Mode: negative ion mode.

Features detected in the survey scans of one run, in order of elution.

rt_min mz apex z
10.21 103.923 9.2e0 -
10.22 145.934 1.3e1 -
10.22 117.929 2.3e1 -
10.22 207.833 1.1e1 -
10.22 368.968 5.1e0 -
10.23 136.898 1.1e1 -
10.23 162.983 8.9e0 -
10.23 155.857 3.0e0 -
10.24 125.929 1.4e1 -
10.24 143.863 1.2e1 -
10.24 216.865 6.8e0 -
10.25 137.009 3.3e1 -
10.25 197.856 9.9e0 -
10.25 165.853 6.1e0 -
10.26 134.896 2.0e1 -
10.26 206.976 1.6e1 -
10.27 330.989 7.1e0 -
10.28 118.931 1.0e1 -
10.28 113.925 4.1e0 -
10.29 405.265 1.8e1 -
10.29 145.931 1.2e1 -
10.30 160.847 2.8e1 -
10.30 146.895 3.0e0 -
10.31 103.921 1.2e1 -
10.31 187.976 1.0e1 -
10.31 157.863 6.1e0 -
10.33 128.933 5.1e0 -
10.34 195.814 2.1e1 -
10.34 178.978 9.4e0 -
10.35 102.950 2.8e1 -
10.35 127.869 2.5e1 -
10.35 199.808 1.3e1 -
10.35 123.907 6.0e0 -
10.36 117.927 2.8e1 -
10.36 134.892 1.7e1 -
10.37 114.935 1.5e1 -
10.37 134.993 1.4e1 -
10.38 100.933 2.9e1 -
10.38 162.841 2.1e1 -
10.38 197.808 2.4e1 -
